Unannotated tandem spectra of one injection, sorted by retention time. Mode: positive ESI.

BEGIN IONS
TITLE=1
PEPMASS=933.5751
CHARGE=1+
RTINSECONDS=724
83.0858 5
97.1013 4
453.2297 4
465.2281 4
481.2218 17
492.2531 3
493.2584 7
495.2403 9
496.2464 9
503.2448 16
507.2062 6
509.2541 3
518.2313 4
519.2388 91
521.2299 3
535.2344 9
536.2423 6
537.2496 23
539.2335 3
547.2376 4
550.2529 7
551.2642 4
553.2448 6
563.2281 32
567.2597 27
568.2673 36
581.2398 57
595.2548 61
596.2641 12
622.2416 18
623.2507 62
655.2768 100
815.5509 6
825.3141 3
901.5472 57
933.5743 41
END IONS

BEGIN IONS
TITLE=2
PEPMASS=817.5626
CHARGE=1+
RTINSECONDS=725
194.9575 1
343.3012 1
421.2359 2
451.2119 7
465.2283 10
466.2372 3
477.2653 4
495.2749 6
510.2264 3
521.2579 2
523.2344 2
538.2575 38
539.2656 100
589.7016 1
591.4879 2
595.7260 1
663.4857 1
817.5618 82
END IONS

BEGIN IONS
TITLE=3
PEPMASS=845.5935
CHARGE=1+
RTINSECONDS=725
407.2220 2
421.2386 14
422.2469 1
435.2532 2
449.2708 3
465.2291 2
476.2587 2
479.2441 7
493.2598 8
494.2677 10
507.2750 2
538.2564 1
549.2859 1
566.2888 22
567.2964 100
845.5933 85
END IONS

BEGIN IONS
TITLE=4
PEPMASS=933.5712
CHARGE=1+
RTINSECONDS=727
91.9059 3
453.2283 3
463.2094 4
465.2272 4
481.2258 21
492.2541 9
493.2628 13
495.2389 6
496.2463 5
503.2421 8
507.1998 3
509.2494 5
517.2217 7
519.2393 100
535.2356 17
536.2429 11
537.2482 27
550.2558 10
551.2648 8
553.2440 4
563.2289 29
564.2389 5
567.2601 36
568.2690 32
581.2407 56
595.2548 52
596.2643 15
622.2421 19
623.2490 56
637.2658 5
655.1665 5
655.2767 100
815.5447 8
846.5764 4
901.5472 58
933.5731 40
END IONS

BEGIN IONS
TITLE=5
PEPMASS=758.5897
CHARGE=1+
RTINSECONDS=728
85.0285 3
91.9048 1
113.0597 7
173.0823 2
369.3006 1
389.2684 3
391.2813 3
393.3015 2
402.3025 1
415.2808 4
417.3001 3
550.5555 3
655.5228 1
671.5221 100
684.5541 19
699.5676 2
758.5898 62
END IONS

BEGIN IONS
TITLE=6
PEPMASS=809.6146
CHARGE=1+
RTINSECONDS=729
91.9042 9
268.9732 4
362.1099 5
376.7505 6
694.6989 6
731.1456 6
749.5827 25
791.6038 12
809.6077 100
END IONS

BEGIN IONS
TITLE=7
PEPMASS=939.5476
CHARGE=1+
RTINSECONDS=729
95.9865 1
482.7769 2
496.1740 4
497.1840 14
524.1699 3
556.1956 100
569.2043 7
574.2059 3
587.1995 2
597.1985 5
629.2255 69
661.2522 15
END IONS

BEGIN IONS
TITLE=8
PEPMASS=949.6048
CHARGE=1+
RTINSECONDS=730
436.2296 2
437.2344 6
447.2562 2
448.2207 3
449.2277 6
451.2501 7
463.2130 2
490.2382 3
491.2442 9
508.2465 3
509.2553 23
519.2430 2
521.2546 2
522.2634 6
524.2802 13
534.2249 2
535.2363 2
536.2427 2
537.2482 5
551.2260 4
565.2441 12
579.2608 15
581.2764 4
597.2707 9
605.2372 5
611.2875 7
623.2798 2
637.2661 10
638.2725 4
640.2898 2
655.2761 7
656.2850 5
670.3007 14
671.3079 59
802.5808 3
949.6050 100
END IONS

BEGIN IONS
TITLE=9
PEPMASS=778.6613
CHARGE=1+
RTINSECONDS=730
81.0699 2
83.0854 2
85.0282 2
95.0854 2
97.1009 2
109.1008 1
131.0699 1
144.1019 14
162.1124 4
200.1276 2
236.1494 87
252.1456 1
482.3836 12
496.3994 14
497.3119 1
498.3172 1
500.3947 23
514.4108 33
778.6599 100
END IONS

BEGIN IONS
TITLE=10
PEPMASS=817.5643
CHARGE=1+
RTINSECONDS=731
407.2247 1
421.2415 1
437.1988 2
451.2131 8
465.2283 9
466.2376 4
477.2644 3
495.2745 4
503.2465 2
510.2264 2
521.2565 3
523.2328 2
538.2580 32
539.2656 100
591.4882 1
817.5626 72
END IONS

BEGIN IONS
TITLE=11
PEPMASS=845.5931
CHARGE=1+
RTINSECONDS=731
407.2211 2
421.2388 13
435.2536 1
449.2705 3
465.2289 1
476.2581 1
479.2439 7
493.2599 8
494.2679 9
507.2769 3
538.2560 1
549.2855 1
566.2889 22
567.2968 100
801.5631 2
827.5825 2
845.5935 90
END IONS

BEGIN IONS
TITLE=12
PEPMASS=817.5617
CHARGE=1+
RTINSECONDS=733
421.2394 1
437.1992 2
451.2127 7
465.2273 9
466.2357 4
477.2668 3
494.2686 1
495.2772 5
503.2450 2
510.2284 2
521.2558 2
523.2322 1
538.2578 33
539.2654 100
817.5623 71
END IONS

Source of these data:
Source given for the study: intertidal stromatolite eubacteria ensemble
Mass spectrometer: Q Exactive
Preparation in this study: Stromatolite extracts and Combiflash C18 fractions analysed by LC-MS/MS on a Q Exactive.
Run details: flag: 7; setting: intertidal pool; material: stromatolite
Title: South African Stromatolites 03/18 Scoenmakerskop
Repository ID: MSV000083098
